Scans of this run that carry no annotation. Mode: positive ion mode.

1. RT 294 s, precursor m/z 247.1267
Ion m/z|relative abundance
247.127|1.00
240.034|0.37
97.102|0.36
135.049|0.33
120.056|0.31
220.102|0.30
103.003|0.27
143.972|0.25

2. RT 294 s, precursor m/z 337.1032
Ion m/z|relative abundance
337.103|1.00
335.180|0.21
225.115|0.16
328.160|0.15
227.123|0.15
303.299|0.15
133.102|0.14
153.047|0.13
163.966|0.12
189.970|0.12
268.305|0.11
305.171|0.10
173.135|0.10
335.219|0.10
231.139|0.09
296.821|0.09
330.175|0.09
142.084|0.09
312.766|0.09
276.243|0.07
277.150|0.07
271.119|0.07

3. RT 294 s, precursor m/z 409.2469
Ion m/z|relative abundance
409.245|1.00
254.127|0.86
234.150|0.74
216.148|0.67
325.322|0.67
137.094|0.64
267.156|0.63
287.078|0.63
348.996|0.60
392.198|0.60
309.196|0.59
357.153|0.59
183.106|0.56
230.072|0.56
281.077|0.52
287.213|0.52
407.238|0.52
401.236|0.49
202.079|0.48
317.965|0.48
321.178|0.47
375.215|0.45

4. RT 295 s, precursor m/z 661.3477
Ion m/z|relative abundance
332.403|1.00
659.352|0.96
658.395|0.94
377.239|0.90
76.033|0.88
382.242|0.85
435.241|0.84
659.167|0.84
182.052|0.79
379.213|0.78
655.727|0.78
657.318|0.78
651.316|0.76
585.530|0.74
161.073|0.72
216.151|0.71
447.261|0.71
458.737|0.69
293.085|0.66
181.062|0.65
337.103|0.65
352.123|0.65

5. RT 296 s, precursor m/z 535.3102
Ion m/z|relative abundance
533.305|1.00
533.274|0.76
477.283|0.70
249.139|0.64
456.187|0.58
176.010|0.50
417.261|0.48
526.808|0.44
259.123|0.43
416.241|0.43
463.266|0.43
396.887|0.41
518.010|0.41
391.202|0.40
277.184|0.39
192.077|0.38
305.168|0.38
337.095|0.38
519.256|0.38
521.690|0.38
135.079|0.37
184.064|0.37

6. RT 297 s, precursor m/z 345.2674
Ion m/z|relative abundance
226.216|1.00
227.217|0.20
107.918|0.15
132.863|0.15
163.074|0.15
93.903|0.13
193.866|0.13
272.101|0.13
309.211|0.12
207.070|0.12
233.089|0.11
253.877|0.11
307.187|0.11
327.109|0.11
164.074|0.11
271.091|0.10
171.099|0.10
235.126|0.10
317.082|0.10
310.198|0.10
255.058|0.09
275.126|0.09

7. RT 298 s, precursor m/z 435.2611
Ion m/z|relative abundance
433.257|1.00
400.260|0.34
403.108|0.30
427.948|0.30
174.095|0.29
209.165|0.29
235.132|0.29
428.079|0.28
203.068|0.28
205.121|0.27
283.147|0.27
407.331|0.27
393.176|0.26
277.213|0.26
189.137|0.25
432.265|0.25
272.860|0.24
317.178|0.24
324.873|0.24
167.139|0.23
349.242|0.23
167.100|0.22

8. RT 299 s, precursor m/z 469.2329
Ion m/z|relative abundance
469.235|1.00
467.244|0.34
209.070|0.19
467.255|0.18
435.326|0.17
166.098|0.17
223.065|0.17
425.206|0.17
453.822|0.17
466.294|0.17
211.130|0.16
367.667|0.16
433.193|0.16
467.313|0.16
285.123|0.16
289.949|0.15
346.173|0.15
138.101|0.15
452.231|0.15
467.182|0.15
253.119|0.14
263.134|0.14

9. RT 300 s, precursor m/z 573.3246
Ion m/z|relative abundance
261.101|1.00
305.164|0.88
573.320|0.71
192.116|0.68
205.181|0.63
162.032|0.57
257.134|0.55
289.183|0.54
552.330|0.54
473.319|0.53
511.466|0.53
244.178|0.52
135.079|0.51
293.171|0.51
387.220|0.51
266.168|0.48
303.161|0.48
225.148|0.46
336.188|0.46
337.108|0.46
488.275|0.46
204.107|0.45

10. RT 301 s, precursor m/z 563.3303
Ion m/z|relative abundance
561.352|1.00
194.088|0.63
249.107|0.63
561.302|0.54
541.268|0.53
559.835|0.53
328.106|0.51
443.280|0.51
417.086|0.50
445.209|0.49
545.359|0.49
489.366|0.48
239.169|0.47
378.148|0.47
217.086|0.46
226.952|0.46
291.143|0.46
309.148|0.46
322.177|0.46
423.299|0.45
547.279|0.44
319.155|0.42

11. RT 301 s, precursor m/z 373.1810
Ion m/z|relative abundance
373.186|1.00
371.180|0.36
370.144|0.32
173.076|0.31
300.133|0.27
371.087|0.27
186.092|0.26
365.107|0.25
190.104|0.24
155.075|0.23
346.680|0.23
125.097|0.23
258.153|0.21
302.094|0.21
334.708|0.21
262.122|0.21
371.271|0.21
311.177|0.20
313.181|0.20
331.203|0.20
229.143|0.19
113.062|0.19

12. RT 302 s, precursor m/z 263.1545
Ion m/z|relative abundance
261.109|1.00
192.008|0.29
167.023|0.27
246.176|0.24
261.039|0.23
173.125|0.22
217.121|0.21
226.035|0.20
228.174|0.19
260.985|0.19
263.158|0.18
146.992|0.16
157.069|0.16
221.889|0.16
123.117|0.14
139.068|0.14
260.763|0.10
227.170|0.09
191.173|0.06

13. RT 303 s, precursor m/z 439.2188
Ion m/z|relative abundance
437.264|1.00
258.153|0.97
119.089|0.85
109.102|0.83
367.152|0.83
367.335|0.83
121.072|0.82
288.358|0.82
263.170|0.75
229.119|0.72
183.106|0.69
312.080|0.69
285.119|0.68
289.146|0.68
279.192|0.65
423.267|0.65
158.071|0.62
342.104|0.62
196.109|0.60
368.255|0.60
279.155|0.58
378.222|0.58

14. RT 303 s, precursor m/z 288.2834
Ion m/z|relative abundance
106.084|1.00
128.066|0.92
227.117|0.91
172.087|0.81
271.194|0.79
164.152|0.75
219.091|0.75
209.148|0.53
95.046|0.47
259.123|0.47
245.181|0.19

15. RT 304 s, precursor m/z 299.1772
Ion m/z|relative abundance
240.229|1.00
107.053|0.47
109.067|0.47
256.114|0.47
236.101|0.42
290.159|0.40
105.035|0.38
155.110|0.35
239.237|0.35
256.937|0.34
111.048|0.33
197.130|0.33
195.101|0.32
155.912|0.30
215.050|0.30
107.937|0.26
157.179|0.26
124.120|0.24
219.064|0.24
121.098|0.23
241.239|0.21
282.297|0.20

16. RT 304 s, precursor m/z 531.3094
Ion m/z|relative abundance
348.684|1.00
490.657|0.98
115.882|0.91
205.078|0.91
90.890|0.87
177.121|0.87
133.028|0.86
529.356|0.86
245.078|0.84
285.177|0.84
347.173|0.84
402.154|0.84
529.294|0.82
101.055|0.80
341.250|0.80
528.246|0.80
281.118|0.79
193.083|0.77
396.883|0.77
487.264|0.77
511.219|0.77
114.102|0.75

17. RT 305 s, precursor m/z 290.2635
Ion m/z|relative abundance
288.289|1.00
272.258|0.64
254.247|0.36
242.250|0.25
273.262|0.11
272.301|0.11
239.209|0.10
225.235|0.09
288.166|0.09
237.225|0.08
271.189|0.08
106.086|0.08
185.175|0.08
223.101|0.08
245.303|0.07
136.932|0.07
270.279|0.07
275.183|0.07
127.073|0.07
193.097|0.07
288.040|0.07
261.729|0.07

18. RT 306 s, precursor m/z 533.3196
Ion m/z|relative abundance
184.074|1.00
307.101|0.97
158.077|0.92
317.065|0.84
531.355|0.84
369.150|0.81
263.942|0.76
372.196|0.76
345.233|0.74
454.680|0.74
519.357|0.74
531.331|0.74
357.154|0.73
419.166|0.73
517.308|0.73
393.208|0.71
321.007|0.69
531.341|0.69
265.017|0.68
277.061|0.68
419.231|0.68
461.282|0.68

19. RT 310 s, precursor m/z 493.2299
Ion m/z|relative abundance
97.106|1.00
265.156|1.00
363.114|0.95
413.339|0.93
232.093|0.91
452.823|0.86
486.579|0.86
127.075|0.81
302.992|0.79
481.325|0.78
95.087|0.76
449.221|0.76
455.265|0.76
119.087|0.74
359.225|0.74
483.760|0.74
233.150|0.71
476.351|0.67
491.282|0.67
299.158|0.66
425.251|0.66
215.044|0.64

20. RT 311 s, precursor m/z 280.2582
Ion m/z|relative abundance
250.254|1.00
147.993|0.61
211.021|0.55
278.139|0.53
214.097|0.52
247.120|0.52
263.249|0.52
233.135|0.50
251.255|0.50
207.121|0.48
105.071|0.46
139.071|0.46
96.089|0.43
248.226|0.41
92.880|0.39
120.084|0.39
278.116|0.37
278.258|0.36
190.918|0.34
250.227|0.32
260.230|0.29
259.922|0.26

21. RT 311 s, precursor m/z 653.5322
Ion m/z|relative abundance
338.268|1.00
650.374|0.45
338.106|0.42
367.076|0.38
339.260|0.38
523.023|0.35
453.305|0.33
298.274|0.31
316.285|0.31
651.356|0.29
337.102|0.29
294.088|0.27
329.323|0.27
209.054|0.26
273.205|0.26
340.130|0.26
370.175|0.26
479.284|0.26
249.152|0.24
377.185|0.24
498.710|0.24
549.313|0.24

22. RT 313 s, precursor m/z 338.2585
Ion m/z|relative abundance
336.227|1.00
284.139|0.79
323.186|0.63
145.070|0.62
203.111|0.61
243.128|0.55
221.110|0.54
265.091|0.54
146.917|0.53
168.144|0.53
209.071|0.51
241.084|0.49
319.172|0.47
179.102|0.46
180.113|0.45
245.000|0.43
295.137|0.43
193.190|0.42
228.120|0.34
276.333|0.25
209.987|0.21

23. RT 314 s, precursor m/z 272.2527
Ion m/z|relative abundance
254.249|1.00
221.217|0.58
237.087|0.47
255.252|0.47
237.185|0.46
146.067|0.45
257.064|0.37
116.025|0.35
236.266|0.32
238.231|0.30
165.128|0.29
253.214|0.29
229.225|0.28
254.131|0.27
254.912|0.26
105.071|0.25
270.135|0.23
121.831|0.22
257.866|0.22
158.964|0.21
265.305|0.17
253.836|0.15

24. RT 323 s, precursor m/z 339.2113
Ion m/z|relative abundance
337.105|1.00
339.216|0.26
337.231|0.15
337.200|0.12
323.230|0.09
294.228|0.07
145.049|0.07
221.086|0.07
186.187|0.07
215.035|0.07
296.170|0.07
321.124|0.07
184.002|0.07
305.251|0.07
301.213|0.06
313.192|0.06
137.127|0.06
194.085|0.06
314.680|0.06
158.963|0.05
200.943|0.05
188.123|0.05

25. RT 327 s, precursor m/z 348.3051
Ion m/z|relative abundance
348.306|1.00
330.301|0.71
280.184|0.46
305.140|0.43
268.117|0.41
298.102|0.40
287.163|0.39
343.951|0.39
313.299|0.37
212.100|0.35
235.123|0.34
237.114|0.33
292.166|0.33
329.240|0.30
261.111|0.29
315.239|0.29
179.100|0.28
346.125|0.28
135.047|0.27
249.104|0.24
310.083|0.24
254.940|0.23

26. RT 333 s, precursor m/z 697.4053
Ion m/z|relative abundance
353.087|1.00
537.283|0.94
695.372|0.94
435.266|0.92
411.180|0.90
664.415|0.85
695.217|0.84
381.254|0.82
693.439|0.79
237.212|0.76
380.268|0.76
650.371|0.76
682.336|0.76
86.040|0.74
227.120|0.74
375.197|0.74
418.261|0.73
527.237|0.73
659.412|0.73
675.346|0.73
143.111|0.71
164.073|0.71

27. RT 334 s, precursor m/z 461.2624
Ion m/z|relative abundance
443.269|1.00
245.138|0.89
219.143|0.62
373.156|0.61
459.305|0.58
187.076|0.54
259.162|0.52
115.963|0.50
105.069|0.49
187.051|0.48
405.221|0.48
459.247|0.48
227.129|0.47
273.168|0.46
409.274|0.45
444.264|0.45
298.140|0.42
391.205|0.41
391.233|0.41
450.213|0.41
330.219|0.38
347.177|0.37

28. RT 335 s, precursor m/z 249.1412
Ion m/z|relative abundance
249.144|1.00
135.051|0.73
209.151|0.36
143.090|0.35
193.085|0.32
121.131|0.31
229.092|0.29
136.011|0.26
141.966|0.25
247.123|0.25
208.248|0.22

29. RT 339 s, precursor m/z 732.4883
Ion m/z|relative abundance
318.304|1.00
438.200|0.44
437.194|0.41
319.299|0.30
104.111|0.26
729.407|0.20
177.060|0.20
528.811|0.20
730.416|0.20
504.130|0.19
535.068|0.19
229.264|0.19
273.202|0.18
357.202|0.18
451.320|0.18
226.111|0.18
154.034|0.17
552.210|0.17
561.316|0.17
638.157|0.17
730.374|0.16
729.309|0.15

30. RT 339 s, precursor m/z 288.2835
Ion m/z|relative abundance
270.279|1.00
271.285|0.46
252.218|0.25
278.917|0.23
137.132|0.21
123.122|0.19
241.279|0.17
226.249|0.17
253.167|0.17
176.954|0.16
232.139|0.16
256.032|0.15
235.243|0.15
253.123|0.15
201.828|0.13
252.269|0.13
226.210|0.12
234.200|0.12
254.258|0.12
268.189|0.12
240.266|0.10
117.061|0.05

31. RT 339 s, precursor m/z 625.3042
Ion m/z|relative abundance
107.085|1.00
623.298|0.91
383.205|0.86
622.361|0.82
337.107|0.78
609.386|0.78
439.105|0.77
579.345|0.77
110.056|0.75
149.094|0.75
153.136|0.75
227.140|0.74
157.047|0.72
609.319|0.71
338.294|0.69
122.068|0.66
378.018|0.66
463.247|0.66
593.321|0.65
275.210|0.63
211.088|0.62
363.224|0.62

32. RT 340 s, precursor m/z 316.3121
Ion m/z|relative abundance
300.290|1.00
270.786|0.43
149.062|0.42
257.097|0.42
223.107|0.41
189.020|0.39
161.056|0.38
229.084|0.38
291.073|0.37
123.115|0.35
301.293|0.35
191.127|0.34
268.264|0.34
111.115|0.32
181.082|0.32
226.256|0.31
192.033|0.30
270.275|0.30
200.132|0.28
269.073|0.28
314.166|0.27
314.272|0.27

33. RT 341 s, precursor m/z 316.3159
Ion m/z|relative abundance
300.282|1.00
279.228|0.73
290.098|0.69
137.127|0.67
150.060|0.63
301.189|0.60
151.113|0.59
149.067|0.54
283.281|0.53
263.199|0.49
258.976|0.37
164.012|0.34
281.211|0.31
282.732|0.31
300.761|0.23
294.686|0.20

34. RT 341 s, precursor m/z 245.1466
Ion m/z|relative abundance
243.096|1.00
135.049|0.53
196.075|0.48
212.135|0.46
245.146|0.45
155.001|0.40
164.121|0.40
126.898|0.39
146.086|0.34
197.192|0.29
213.273|0.25
243.122|0.21
241.128|0.13
241.264|0.12
196.103|0.06

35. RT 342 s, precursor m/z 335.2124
Ion m/z|relative abundance
335.216|1.00
241.075|0.19
221.081|0.15
133.067|0.14
253.129|0.14
229.083|0.13
263.124|0.11
273.919|0.09
243.088|0.08
332.254|0.08
190.840|0.08
135.056|0.07
275.162|0.07
333.020|0.07
333.177|0.06

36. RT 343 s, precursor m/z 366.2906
Ion m/z|relative abundance
324.809|1.00
364.651|0.83
193.116|0.81
364.358|0.81
364.719|0.78
237.151|0.76
287.028|0.76
339.077|0.71
341.125|0.71
80.998|0.69
241.013|0.59
325.239|0.59
362.321|0.56
86.988|0.53
181.985|0.53
237.056|0.53
271.009|0.53
309.669|0.51
123.084|0.49
137.132|0.44
363.944|0.44
343.265|0.39

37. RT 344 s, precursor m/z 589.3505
Ion m/z|relative abundance
587.251|1.00
517.665|0.75
161.101|0.73
365.145|0.71
279.202|0.70
283.016|0.65
337.196|0.64
430.257|0.64
572.361|0.64
183.098|0.62
347.210|0.61
97.104|0.60
111.077|0.60
587.367|0.60
247.054|0.58
483.195|0.58
171.109|0.57
273.287|0.57
343.128|0.57
293.219|0.56
302.981|0.56
383.236|0.56

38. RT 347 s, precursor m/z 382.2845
Ion m/z|relative abundance
374.199|1.00
228.078|0.88
281.882|0.88
164.114|0.79
132.109|0.78
76.057|0.76
320.296|0.76
346.247|0.74
289.786|0.72
323.125|0.72
199.974|0.69
243.821|0.69
377.831|0.69
144.823|0.67
208.987|0.67
251.135|0.67
363.299|0.67
295.205|0.65
314.151|0.62
380.210|0.59
213.038|0.57
213.113|0.57

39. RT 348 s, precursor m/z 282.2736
Ion m/z|relative abundance
264.263|1.00
252.272|0.86
165.839|0.81
253.276|0.79
238.252|0.78
254.273|0.78
195.026|0.76
248.982|0.76
105.071|0.75
136.048|0.73
136.927|0.73
102.051|0.70
125.983|0.70
247.248|0.70
137.064|0.67
246.229|0.65
265.263|0.65
186.048|0.63
149.123|0.62
121.098|0.60
135.142|0.60
181.156|0.60

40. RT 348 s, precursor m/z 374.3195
Ion m/z|relative abundance
374.325|1.00
255.232|0.40
118.056|0.18
193.135|0.16
372.311|0.16
257.246|0.15
188.123|0.14
231.151|0.14
254.270|0.13
339.246|0.13
226.212|0.13
135.038|0.12
235.209|0.11
354.177|0.11
256.230|0.10
105.033|0.10
165.996|0.09
330.935|0.09
336.298|0.09
256.050|0.07
339.195|0.06
353.144|0.04

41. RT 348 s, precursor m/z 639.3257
Ion m/z|relative abundance
337.100|1.00
322.113|0.89
339.108|0.67
425.268|0.63
574.806|0.62
157.122|0.59
540.199|0.58
637.340|0.58
338.106|0.52
103.039|0.50
228.123|0.48
245.143|0.48
451.214|0.45
621.392|0.45
637.322|0.45
237.111|0.44
247.092|0.44
511.768|0.44
343.143|0.42
480.709|0.42
271.907|0.41
619.382|0.41

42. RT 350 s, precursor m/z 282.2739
Ion m/z|relative abundance
282.277|1.00
267.279|0.29
195.043|0.26
199.240|0.24
150.141|0.23
252.285|0.21
267.195|0.21
167.069|0.21
206.154|0.20
215.026|0.19
212.976|0.18
234.187|0.17
265.269|0.17
264.275|0.16
249.039|0.15
265.016|0.15
105.036|0.12
201.093|0.10
267.065|0.06
266.026|0.06

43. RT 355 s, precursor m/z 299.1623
Ion m/z|relative abundance
284.296|1.00
282.280|0.35
95.087|0.20
207.095|0.20
266.284|0.19
147.122|0.18
258.237|0.18
297.242|0.17
223.225|0.17
258.138|0.16
161.900|0.16
221.128|0.15
229.104|0.15
257.246|0.15
189.162|0.14
207.136|0.14
231.984|0.14
237.230|0.14
255.220|0.14
183.174|0.13
254.287|0.13
263.241|0.13

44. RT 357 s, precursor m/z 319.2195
Ion m/z|relative abundance
319.222|1.00
301.210|0.37
167.082|0.24
209.114|0.22
317.182|0.22
171.104|0.22
230.130|0.21
265.244|0.21
316.958|0.21
317.242|0.21
165.092|0.19
235.059|0.19
150.065|0.18
299.170|0.17
317.118|0.17
317.320|0.16
299.296|0.15
88.880|0.14
155.105|0.14
115.054|0.14
316.314|0.14
218.099|0.11

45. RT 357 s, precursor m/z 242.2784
Ion m/z|relative abundance
242.281|1.00
164.086|0.26
240.207|0.24
207.144|0.22
200.115|0.20
219.035|0.19
97.100|0.19
203.117|0.18
225.193|0.16
189.164|0.16
223.133|0.16
194.152|0.13
101.095|0.12

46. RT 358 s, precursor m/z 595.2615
Ion m/z|relative abundance
337.093|1.00
572.551|0.89
149.096|0.82
423.201|0.81
458.242|0.81
390.029|0.77
253.097|0.76
557.352|0.71
171.198|0.69
573.275|0.69
183.061|0.68
247.129|0.66
303.168|0.66
343.130|0.66
443.695|0.65
588.230|0.65
381.157|0.60
576.200|0.60
267.088|0.56
592.801|0.56
337.261|0.55
434.349|0.55

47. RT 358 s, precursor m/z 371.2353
Ion m/z|relative abundance
255.244|1.00
227.165|0.79
297.017|0.79
162.151|0.77
344.918|0.74
253.186|0.72
309.210|0.72
125.064|0.70
255.231|0.67
357.224|0.67
202.088|0.65
369.241|0.65
314.235|0.63
211.090|0.61
336.192|0.61
328.676|0.60
227.123|0.54
323.157|0.54
170.966|0.53
256.235|0.51
76.922|0.49
229.140|0.49

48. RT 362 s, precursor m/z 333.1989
Ion m/z|relative abundance
315.200|1.00
331.181|0.60
150.061|0.58
259.271|0.55
149.055|0.48
313.182|0.48
272.042|0.43
313.207|0.43
285.876|0.39
223.131|0.35
146.992|0.24
112.114|0.10

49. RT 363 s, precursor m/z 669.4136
Ion m/z|relative abundance
667.430|1.00
669.421|0.79
213.111|0.67
667.326|0.67
667.385|0.61
666.387|0.59
233.116|0.55
667.190|0.55
243.135|0.54
267.814|0.54
358.223|0.53
467.333|0.53
652.435|0.53
666.172|0.53
373.199|0.50
375.159|0.50
337.098|0.48
389.181|0.48
666.394|0.48
389.130|0.46
655.372|0.46
481.251|0.45

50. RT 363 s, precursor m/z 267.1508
Ion m/z|relative abundance
189.082|1.00
152.172|0.74
135.089|0.70
128.064|0.68
265.150|0.68
193.027|0.61
159.883|0.59
215.181|0.56
233.192|0.53
147.118|0.50
250.155|0.50
265.244|0.48
253.769|0.45
166.075|0.42
265.176|0.39
251.195|0.17

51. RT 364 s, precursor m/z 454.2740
Ion m/z|relative abundance
454.279|1.00
255.232|0.38
308.169|0.25
374.332|0.24
419.345|0.24
143.083|0.24
226.826|0.22
166.016|0.22
338.228|0.21
146.103|0.20
170.119|0.20
437.325|0.20
342.148|0.19
379.256|0.18
133.102|0.18
237.188|0.18
452.233|0.18
211.235|0.17
296.222|0.17
393.271|0.17
429.147|0.17
413.125|0.16

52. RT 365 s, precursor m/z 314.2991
Ion m/z|relative abundance
296.294|1.00
312.325|0.51
297.294|0.46
149.059|0.39
314.302|0.31
90.078|0.29
276.194|0.28
225.219|0.27
248.191|0.25
251.239|0.25
267.286|0.25
295.989|0.25
278.302|0.25
261.191|0.24
296.355|0.23
106.990|0.23
117.069|0.23
228.737|0.22
249.189|0.22
265.218|0.22
279.237|0.22
299.175|0.22

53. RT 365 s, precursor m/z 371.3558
Ion m/z|relative abundance
282.279|1.00
283.281|0.79
369.150|0.64
317.196|0.33
191.179|0.33
164.910|0.32
187.885|0.30
268.139|0.30
277.204|0.30
333.173|0.29
281.238|0.28
329.211|0.27
257.981|0.25
243.054|0.25
352.262|0.24
369.263|0.24
285.291|0.22
132.098|0.21
230.952|0.21
333.221|0.21
351.261|0.21
355.140|0.21

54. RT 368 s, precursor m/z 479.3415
Ion m/z|relative abundance
479.346|1.00
477.275|0.68
476.390|0.63
460.157|0.42
420.230|0.37
344.150|0.36
128.833|0.35
477.403|0.35
117.071|0.34
335.167|0.34
296.291|0.34
283.267|0.33
322.135|0.33
284.283|0.32
194.162|0.31
356.890|0.31
134.001|0.30
460.363|0.30
343.124|0.28
477.327|0.28
309.172|0.28
414.687|0.28

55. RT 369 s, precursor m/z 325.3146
Ion m/z|relative abundance
281.298|1.00
111.096|0.94
125.113|0.81
141.101|0.73
142.938|0.73
307.320|0.67
267.244|0.64
323.187|0.64
195.185|0.63
210.209|0.63
126.114|0.60
323.215|0.59
215.132|0.58
245.097|0.58
165.092|0.55
285.279|0.55
285.130|0.54
232.876|0.53
143.111|0.52
253.154|0.52
239.206|0.51
264.851|0.49

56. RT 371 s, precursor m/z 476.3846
Ion m/z|relative abundance
283.263|1.00
284.261|0.64
410.169|0.48
428.166|0.45
93.052|0.39
172.108|0.36
231.163|0.34
347.181|0.34
430.173|0.34
233.074|0.33
296.027|0.32
411.189|0.30
443.276|0.30
187.103|0.30
346.180|0.30
369.154|0.30
439.125|0.30
393.149|0.29
405.160|0.29
166.160|0.28
241.953|0.28
370.144|0.28

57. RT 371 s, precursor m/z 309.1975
Ion m/z|relative abundance
193.128|1.00
291.197|0.70
309.201|0.70
293.211|0.45
194.130|0.43
195.107|0.36
182.894|0.35
307.100|0.31
307.223|0.28
125.100|0.28
153.124|0.28
152.115|0.27
268.893|0.26
307.188|0.26
125.882|0.25
261.149|0.23
261.185|0.22
273.222|0.21
224.960|0.12
162.184|0.11
263.160|0.11

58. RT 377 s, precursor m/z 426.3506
Ion m/z|relative abundance
426.353|1.00
419.684|0.19
400.858|0.19
277.201|0.18
333.254|0.18
410.189|0.18
388.173|0.17
135.112|0.17
307.260|0.16
159.114|0.16
258.989|0.16
423.284|0.16
357.150|0.16
194.790|0.15
406.144|0.15
356.154|0.14
424.292|0.14
408.349|0.14
226.949|0.14
354.226|0.14
386.242|0.14
107.086|0.13

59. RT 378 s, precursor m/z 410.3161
Ion m/z|relative abundance
132.101|1.00
296.219|0.99
371.141|0.95
400.238|0.73
348.138|0.61
374.034|0.61
247.837|0.59
366.756|0.59
398.038|0.59
121.057|0.58
282.203|0.58
369.242|0.56
394.187|0.54
109.100|0.53
269.102|0.53
372.188|0.52
408.759|0.52
209.065|0.51
257.048|0.51
369.123|0.51
399.270|0.51
158.104|0.49

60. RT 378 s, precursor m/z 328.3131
Ion m/z|relative abundance
310.309|1.00
311.315|0.45
313.178|0.12
326.324|0.12
312.344|0.12
269.154|0.10
293.296|0.10
258.115|0.10
239.232|0.10
270.334|0.09
285.279|0.09
326.231|0.09
75.100|0.09
326.156|0.09
276.710|0.09
91.057|0.08
292.303|0.08
298.068|0.08
308.151|0.08
199.223|0.08
231.097|0.08
281.298|0.07

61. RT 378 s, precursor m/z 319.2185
Ion m/z|relative abundance
319.221|1.00
317.210|0.51
301.211|0.40
273.189|0.29
317.678|0.28
242.164|0.25
289.753|0.24
298.013|0.24
293.092|0.23
302.219|0.21
303.355|0.21
275.159|0.20
245.072|0.20
317.166|0.20
316.158|0.17
300.150|0.17
188.128|0.09
86.049|0.09
151.103|0.05

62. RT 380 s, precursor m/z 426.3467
Ion m/z|relative abundance
357.152|1.00
307.262|0.71
322.318|0.68
179.004|0.62
322.035|0.58
323.304|0.50
366.158|0.50
399.299|0.49
408.140|0.49
369.142|0.48
283.144|0.46
365.127|0.43
382.438|0.43
365.164|0.42
283.171|0.41
284.156|0.41
424.386|0.40
173.138|0.39
317.292|0.39
308.295|0.38
308.263|0.37
408.735|0.36

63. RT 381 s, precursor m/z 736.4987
Ion m/z|relative abundance
402.360|1.00
283.264|0.97
284.264|0.24
365.143|0.23
403.363|0.21
404.369|0.21
395.227|0.18
141.130|0.14
173.099|0.14
97.099|0.13
201.085|0.13
331.665|0.13
370.854|0.13
705.613|0.13
227.134|0.12
361.202|0.12
733.281|0.12
233.090|0.11
670.996|0.11
225.014|0.11
268.179|0.10
393.266|0.10

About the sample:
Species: Homo sapiens
Instrument: maXis
Study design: Skin swabs from many body sites of two healthy volunteers were analysed by LC-MS/MS to map the molecular composition of the skin surface in 3D. Beauty products used by the subjects and blanks are also included.
This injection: clinical group: healthy; extract: ethanol-water (1:1); method: electrospray ionization (positive), C18 reverse phase, maXis Impact; material: skin swab
Dataset: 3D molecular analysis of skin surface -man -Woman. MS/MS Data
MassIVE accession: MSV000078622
